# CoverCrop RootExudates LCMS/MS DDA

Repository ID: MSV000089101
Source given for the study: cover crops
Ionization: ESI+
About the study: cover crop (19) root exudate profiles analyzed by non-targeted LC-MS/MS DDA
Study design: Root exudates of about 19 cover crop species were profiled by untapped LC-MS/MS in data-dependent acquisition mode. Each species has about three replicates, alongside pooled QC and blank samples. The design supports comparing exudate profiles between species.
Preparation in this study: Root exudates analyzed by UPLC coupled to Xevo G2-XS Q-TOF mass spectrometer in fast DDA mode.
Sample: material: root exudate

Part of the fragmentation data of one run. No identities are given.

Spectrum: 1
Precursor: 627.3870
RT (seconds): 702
579.3759;100
116.0844;80
89.0600;65
486.9275;63
124.1197;46
298.2886;44
415.2691;39
616.1268;38
284.0570;37
171.1133;34
571.0191;34
165.9321;32
416.2483;31
461.7895;31
236.1048;30
563.3899;30
133.0843;28
193.1315;28
217.1672;28
233.0740;28
310.2007;28
394.1041;28
457.3141;28
487.3427;28
107.0870;25
231.1502;25
371.2314;25
393.2024;25
484.7829;25
491.2733;25
END

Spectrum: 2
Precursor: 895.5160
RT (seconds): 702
895.5085;100
145.1255;7
523.2864;7
559.0181;6
381.2610;5
173.1167;5
469.2548;5
802.0435;5
803.9412;5
593.9531;4
795.4199;4
835.5397;4
571.9518;4
705.1215;4
370.2282;4
372.7309;4
730.4105;4
853.6829;4
855.9285;4
END

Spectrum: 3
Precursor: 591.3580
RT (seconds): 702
531.3527;100
395.0531;59
564.3350;49
572.6883;43
305.2322;39
573.3554;39
306.1481;37
421.1973;35
406.8683;35
446.0905;35
542.8614;35
133.0840;32
273.9611;32
238.1893;31
534.8434;31
284.9088;29
561.3245;27
492.5835;25
560.5056;25
168.0569;24
213.0940;24
418.3258;24
421.2098;24
451.2349;24
518.4089;24
532.7429;24
END

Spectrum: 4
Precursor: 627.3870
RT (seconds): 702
627.3844;100
265.1731;54
521.3484;51
415.8792;43
269.2651;39
170.1236;33
415.2668;33
139.0784;29
370.2971;29
118.9105;28
432.2754;28
598.9023;28
612.3660;28
210.1870;26
107.9716;25
175.1366;24
185.0142;24
357.2259;24
401.1548;24
89.0637;23
115.0700;23
192.1441;23
203.1618;23
244.1599;23
284.1430;22
523.6974;22
89.0571;21
221.1309;21
221.1451;21
258.8249;21
297.2857;21
325.1088;21
404.1175;21
461.6848;21
591.4195;21
609.3227;21
END

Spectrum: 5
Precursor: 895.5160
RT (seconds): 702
895.5175;100
725.2394;46
621.7479;24
252.1623;22
850.9549;21
888.0605;21
145.1265;20
729.7567;19
564.4057;12
720.4095;12
854.5193;10
769.1312;9
862.8843;9
305.1734;9
427.2162;8
627.8688;8
640.8201;8
652.1816;8
837.8083;8
END

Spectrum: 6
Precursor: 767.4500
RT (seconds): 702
767.4410;100
710.8206;7
353.8288;6
365.1548;6
690.4803;6
708.3781;6
383.1415;5
557.9986;5
273.1667;5
663.4185;5
664.3774;5
634.2076;4
706.9573;4
722.4951;4
731.5425;4
END

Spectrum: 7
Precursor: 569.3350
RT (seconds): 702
342.2039;100
188.0755;92
133.0810;80
528.2066;57
318.1385;55
103.0548;51
400.8083;51
476.3369;49
512.2781;49
371.2301;47
145.0828;45
96.0787;43
267.2296;43
453.3163;43
528.6619;41
533.3593;41
552.3602;41
552.8392;41
361.6581;39
221.1390;37
283.8340;37
401.1397;37
529.2760;37
END

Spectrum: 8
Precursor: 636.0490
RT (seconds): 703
141.0576;100
254.8229;92
315.0961;80
365.1674;80
576.5012;74
226.9918;64
607.3803;64
258.1113;59
395.9917;59
581.2664;59
191.1756;56
544.8364;56
604.2391;56
323.1846;54
527.2996;54
180.0426;51
276.0057;51
401.8852;51
323.2570;46
500.2813;46
505.3400;46
589.3976;46
END

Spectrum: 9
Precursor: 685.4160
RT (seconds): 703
554.5939;100
659.4760;35
413.0862;26
455.1932;26
410.0898;25
403.3192;24
644.0146;24
367.2251;22
566.0674;21
290.0719;20
479.2317;20
651.4508;20
108.0582;19
261.2224;18
354.2814;18
384.8169;18
598.1157;18
599.8882;18
602.9590;18
END

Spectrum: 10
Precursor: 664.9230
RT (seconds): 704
459.9330;100
487.3427;94
657.3401;84
517.3396;78
312.3040;75
141.9112;66
494.9641;66
64.9802;63
135.1157;59
177.1133;59
560.3361;59
225.0117;56
293.9673;56
498.1660;56
END

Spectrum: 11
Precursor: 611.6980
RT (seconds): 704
576.3701;100
387.1510;91
183.0853;84
563.3436;77
146.0653;72
418.2334;72
283.2584;70
283.2708;65
428.3866;60
575.3231;60
524.9866;58
549.4130;56
159.1350;53
527.9962;53
479.2633;51
103.0764;49
121.0698;49
569.4442;49
183.9054;47
242.8483;47
301.0742;47
412.2430;47
514.1938;44
478.2639;42
556.3688;42
582.2109;42
585.0181;42
588.9969;42
END

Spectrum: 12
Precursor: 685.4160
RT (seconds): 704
685.4201;100
221.1931;16
559.2408;9
441.2799;9
644.4896;8
89.0663;8
301.0816;8
658.5843;8
667.4700;8
111.0444;7
509.1391;7
597.0684;7
654.5961;7
406.3252;7
133.0809;7
453.7259;6
362.2960;6
442.7795;6
473.3056;6
650.3984;6
651.8394;6
325.0238;6
465.3012;6
672.8563;6
548.2690;5
683.2150;5
143.0640;5
223.1679;5
228.1407;5
396.7400;5
428.8500;5
509.7343;5
604.8561;5
609.7132;5
662.7299;5
END

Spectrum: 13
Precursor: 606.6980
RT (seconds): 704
403.1989;100
522.0563;86
342.0677;77
193.1297;74
144.0737;65
572.4153;65
100.1131;60
540.4051;58
567.3589;56
565.2096;51
157.1281;49
249.0949;49
215.1338;46
277.0574;46
333.1901;46
485.4616;46
560.5591;46
366.8241;44
390.2233;44
479.3460;44
524.8574;42
547.3329;42
595.3334;42
END

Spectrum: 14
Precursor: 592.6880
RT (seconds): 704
592.6955;100
241.2355;21
96.9172;18
553.0364;18
283.9863;17
553.3430;17
575.3795;17
399.3170;16
531.3615;16
429.2068;16
195.0661;14
201.1256;14
354.3179;14
498.1791;14
233.1817;13
538.2505;13
261.1100;13
300.1570;13
303.0589;13
356.9488;13
402.9174;13
510.0515;13
532.1291;13
END

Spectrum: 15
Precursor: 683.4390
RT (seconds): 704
175.0403;100
683.4363;94
439.2345;93
295.2112;79
661.3904;75
453.2678;64
667.3480;62
593.8262;59
576.7270;57
96.9211;55
302.2487;52
649.9421;50
254.8185;46
256.8229;46
678.4571;46
497.0189;45
261.2114;43
369.1765;43
444.0053;43
559.1346;43
647.9814;43
644.8953;39
116.0796;38
482.1122;38
201.1096;36
331.1478;36
266.1849;34
315.1689;34
364.9887;34
429.0888;34
259.9146;32
430.0996;32
452.2900;32
END

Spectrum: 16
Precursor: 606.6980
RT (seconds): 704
606.7064;100
549.8687;9
201.0089;7
280.2649;7
589.3452;6
261.8074;5
550.3116;5
572.3145;5
576.2831;5
167.1044;5
378.1408;4
557.7599;4
561.9327;4
588.8707;4
261.0957;4
564.2579;4
243.2069;4
355.0701;4
572.3527;4
266.1750;4
344.1333;4
374.3112;4
553.6387;4
584.8976;4
210.1059;4
479.2489;4
END

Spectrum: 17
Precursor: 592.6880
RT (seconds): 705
243.1472;100
474.8976;80
275.1324;69
406.9746;67
360.8329;56
105.0687;44
222.0898;44
254.8329;44
279.1985;43
390.2396;39
508.3880;39
117.0953;37
277.2107;37
492.1770;37
573.6924;37
149.0217;35
338.1925;35
313.3070;33
328.2297;33
END

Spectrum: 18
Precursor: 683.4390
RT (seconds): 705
101.0972;100
647.3261;63
253.1643;62
401.2894;60
86.0758;56
622.3796;56
666.2837;56
115.1071;54
141.0987;54
203.1193;54
432.1137;54
445.7789;54
115.1146;52
260.9050;52
668.6876;50
171.1190;48
533.3282;48
590.1794;44
156.0879;42
177.1187;40
556.5248;40
616.7611;40
131.1052;38
286.9696;38
314.0674;38
406.3191;38
586.3862;38
598.9898;38
637.3452;38
354.2260;37
406.3346;37
478.8892;37
257.2408;35
285.2467;35
286.8615;35
423.7471;35
END

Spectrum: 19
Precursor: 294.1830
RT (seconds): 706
294.1866;100
227.1282;89
213.1453;66
223.1380;59
106.0661;55
105.0744;50
85.0982;45
141.0024;41
211.1462;41
122.0736;38
115.0793;36
250.1492;35
165.0480;33
160.0346;31
279.1956;31
265.0478;29
93.0663;26
203.0534;26
250.1378;26
125.9808;25
137.0417;25
169.0978;25
266.0680;25
253.1432;24
126.0172;22
155.0855;22
184.1015;22
185.1152;22
262.0761;22
265.0988;22
END

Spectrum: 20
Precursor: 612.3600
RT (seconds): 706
194.1315;100
325.1924;65
101.1197;58
545.3831;53
209.8999;51
531.1945;45
592.7060;45
81.0294;44
87.0611;42
334.9968;42
355.0554;40
499.2757;40
601.2164;40
226.8866;38
497.3216;38
125.1280;36
308.7767;36
348.9633;36
351.0439;36
390.2805;36
438.3067;36
575.3743;36
209.1174;35
193.0807;33
270.1103;33
357.0773;33
470.9183;33
471.3328;33
551.4344;33
END

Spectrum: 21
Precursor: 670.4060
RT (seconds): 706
630.4908;100
528.9960;91
283.2661;88
335.2147;88
140.0754;85
551.5027;82
663.5270;76
120.9694;74
112.0687;71
262.1992;71
59.0468;65
161.1196;65
382.0794;65
509.0329;65
438.2690;62
99.0412;56
418.1486;56
622.3884;56
299.8026;53
305.1042;53
382.2391;53
434.1823;53
583.3333;53
613.3389;53
629.1373;53
650.1070;53
END

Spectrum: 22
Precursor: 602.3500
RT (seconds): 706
165.0984;100
484.3085;94
588.6454;94
475.2696;69
535.8453;66
312.2081;60
481.5880;60
507.1767;60
265.1118;57
338.1992;57
373.2134;57
272.9568;54
470.2644;54
508.9968;54
144.0723;51
306.1774;51
461.3213;51
535.3463;51
END

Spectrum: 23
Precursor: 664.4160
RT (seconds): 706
514.9057;100
288.1359;94
236.1646;86
281.2612;74
301.9814;70
291.2080;52
550.2613;52
309.1950;48
356.1956;48
452.3016;48
646.2872;46
207.9293;44
247.0277;44
579.3425;42
346.0021;40
401.1143;40
407.3026;40
494.8417;40
621.4634;40
623.3133;40
637.3345;40
363.1133;36
453.1141;36
END

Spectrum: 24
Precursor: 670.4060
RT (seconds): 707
564.2311;100
144.0756;75
221.1409;75
588.5881;75
359.7812;72
73.0660;69
184.1057;69
352.2003;69
378.1557;69
442.4161;69
581.3833;67
475.9831;64
548.3318;64
201.1453;58
436.9993;58
125.0609;56
174.9916;56
417.2612;56
447.9727;56
645.6132;56
394.9742;53
424.9747;53
588.9768;53
609.3343;53
132.9420;50
284.2751;50
339.1325;50
431.2173;50
656.0465;50
END

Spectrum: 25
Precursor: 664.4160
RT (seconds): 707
283.2633;100
309.2778;59
251.1697;31
225.1324;28
529.2224;25
583.0525;25
637.4489;25
542.7468;24
577.6858;23
623.6965;23
556.3354;22
605.2852;22
363.1719;22
587.2715;21
117.0854;20
650.1468;20
264.1532;19
281.2527;19
505.3431;19
104.9921;18
236.1592;18
281.8438;18
407.2107;17
558.3006;17
608.2353;17
647.1750;17
END

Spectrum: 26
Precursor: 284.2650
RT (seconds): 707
116.1081;100
88.0761;81
102.0972;43
102.0904;37
144.1378;36
74.0602;33
130.1236;26
69.0687;22
107.0880;20
95.0820;20
71.0854;19
158.1622;16
77.0420;15
92.0637;15
97.0972;15
100.0830;14
111.0173;14
109.1017;13
114.1321;12
81.0739;11
56.0589;10
96.0814;10
71.0525;10
75.0584;10
89.0807;10
91.0552;10
111.0751;10
128.1113;10
172.1104;9
213.1516;9
80.0565;8
128.0666;8
240.2305;8
145.1453;8
152.9844;8
159.1576;8
END

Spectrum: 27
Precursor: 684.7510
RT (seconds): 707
626.3177;100
648.4471;71
341.2009;65
500.3503;65
251.0949;51
148.0267;49
312.2829;49
667.1962;49
541.4131;47
669.6865;47
464.8835;44
485.1070;44
657.3740;44
212.1363;42
406.3386;42
432.8801;38
406.3237;36
644.4029;36
660.9226;36
668.2687;36
513.3219;35
544.3864;35
603.0928;35
69.0437;33
END

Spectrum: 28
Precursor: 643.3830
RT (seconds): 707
544.9941;100
267.1726;91
484.2919;84
621.7164;67
430.9180;65
240.1118;58
472.2169;56
622.0318;45
171.1059;44
570.8534;44
621.3828;42
621.4274;42
344.0099;40
474.7579;38
444.2786;36
635.4077;36
248.1163;35
416.2596;35
354.1580;33
377.3082;33
632.3265;33
END

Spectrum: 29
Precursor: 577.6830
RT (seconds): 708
558.6764;100
410.1656;51
536.3459;47
292.2074;44
256.8248;38
388.1923;38
245.1292;37
139.9164;36
198.0970;34
531.3717;34
552.3435;34
341.2811;33
515.9570;33
296.0980;32
502.1638;32
358.9523;30
156.1038;29
282.0545;29
300.9189;27
316.7380;27
378.1199;27
457.2865;27
488.2810;27
533.3276;27
198.8614;26
369.2538;26
504.3268;26
537.2684;26
563.3574;26
550.2915;25
END

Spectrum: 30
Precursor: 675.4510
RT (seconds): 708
574.6099;100
185.1102;90
458.1975;77
193.1349;58
402.7079;56
434.1083;56
493.3643;50
657.4162;50
104.1066;46
343.1658;46
470.3178;40
606.6823;40
613.3358;40
662.4643;40
525.2911;38
548.8110;38
633.2358;38
103.0743;37
106.9656;37
261.2079;37
168.9864;35
429.2510;35
616.9656;35
END

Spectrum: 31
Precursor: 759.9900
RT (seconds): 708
759.9949;100
117.0964;7
236.1696;3
405.7621;3
480.2354;2
678.5580;2
283.2528;2
508.6573;2
603.7761;2
713.8467;2
427.1765;2
677.9644;2
703.4617;2
284.2647;2
341.0077;2
521.2231;2
697.9600;2
683.2415;2
283.2665;2
439.2076;2
517.9554;2
668.3278;2
718.4274;2
END

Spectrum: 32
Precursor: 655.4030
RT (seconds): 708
557.4097;100
385.1972;71
454.3307;50
643.0613;50
195.1298;45
577.3697;43
392.9900;40
127.1124;35
623.1111;32
249.8959;30
325.0840;30
498.8834;26
543.1921;26
89.0544;25
179.0312;25
233.1676;25
284.2706;25
297.8789;25
598.1738;24
269.9579;23
321.1292;23
403.3144;23
478.3174;23
482.1703;23
535.3621;23
592.3151;23
637.3646;23
END

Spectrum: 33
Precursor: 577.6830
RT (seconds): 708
558.0200;100
501.3623;85
353.8031;66
301.0751;51
567.2848;49
277.0813;43
502.4219;39
518.3932;36
361.3488;32
107.9716;29
560.2827;28
525.1429;26
537.3444;25
142.1550;24
397.2560;24
405.2231;24
567.3643;24
END

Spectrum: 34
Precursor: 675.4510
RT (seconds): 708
675.4539;100
173.1638;11
550.8511;10
211.1179;8
529.7714;7
526.0835;7
367.2385;6
620.4840;6
655.4368;6
566.0481;6
649.8575;6
311.3015;5
294.1048;5
572.4182;5
299.1895;5
614.3812;5
319.2925;4
380.9161;4
544.8702;4
311.2855;4
374.3102;4
532.4183;4
549.3040;4
566.1979;4
147.1104;4
175.1265;4
195.1731;4
214.9736;4
431.0842;4
508.2661;4
END

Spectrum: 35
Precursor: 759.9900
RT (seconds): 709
759.9983;100
311.2997;9
686.4467;5
599.8228;3
617.0031;3
618.3698;2
711.4294;2
340.9144;2
359.0209;2
527.5627;2
618.4799;2
416.0424;2
630.9552;2
133.0870;2
670.4177;2
232.1393;2
711.9287;2
449.2146;2
531.3458;2
600.7302;2
627.3252;2
703.3279;2
END

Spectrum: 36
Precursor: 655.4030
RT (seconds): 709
655.3986;100
601.4394;29
506.1964;23
495.3922;14
578.3376;13
620.8889;13
158.1062;11
644.4227;11
637.5131;10
59.0487;10
289.1218;10
64.9775;9
155.0762;9
309.2040;9
331.2116;9
END

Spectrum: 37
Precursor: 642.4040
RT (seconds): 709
626.4921;100
432.9746;71
135.0827;67
226.0842;59
569.0093;53
637.9553;49
383.1181;45
409.1799;45
258.1760;43
621.4302;43
273.2679;41
107.0427;39
259.1255;39
260.8558;39
385.2316;39
437.0612;39
545.4539;39
619.0365;39
232.2110;37
523.4628;37
359.9856;35
400.2357;35
535.3715;35
END

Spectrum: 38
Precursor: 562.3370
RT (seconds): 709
386.2418;100
548.3427;98
439.8130;83
347.1963;69
255.2170;63
310.1695;54
148.0856;52
221.0791;52
361.1314;50
198.8648;48
434.3123;48
270.9697;46
382.3557;46
235.0639;44
495.3282;44
109.0996;38
232.8990;38
273.1311;38
451.1186;38
451.3413;38
149.1290;37
186.1177;37
187.0400;37
103.0341;35
522.2730;35
526.4740;35
END

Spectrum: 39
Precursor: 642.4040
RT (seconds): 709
642.4072;100
369.0236;17
502.4315;16
473.8343;14
166.0541;13
192.9377;12
517.1129;12
608.8546;12
394.2622;11
465.3014;11
491.2691;11
329.2169;11
562.3223;11
347.0655;10
349.1664;10
467.9823;10
606.4384;10
625.4936;10
171.0819;9
303.8809;9
311.2855;9
443.1600;9
89.0583;9
288.8353;9
406.2286;8
543.7739;8
562.0292;8
593.9994;8
625.4545;8
END

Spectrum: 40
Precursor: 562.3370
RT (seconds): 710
527.3915;100
543.3528;73
367.2176;66
111.1214;39
161.1423;37
389.1605;36
244.1586;32
483.2777;32
446.3624;28
226.9534;26
340.2641;26
208.0989;23
221.1105;22
288.0987;22
341.0253;22
389.1391;21
545.4156;20
117.0935;19
366.9403;19
481.8082;19
516.4058;19
304.1342;18
85.1017;17
453.3620;17
163.1065;16
205.1482;16
389.2660;16
449.2477;16
552.4936;16
265.1633;15
391.1385;15
END
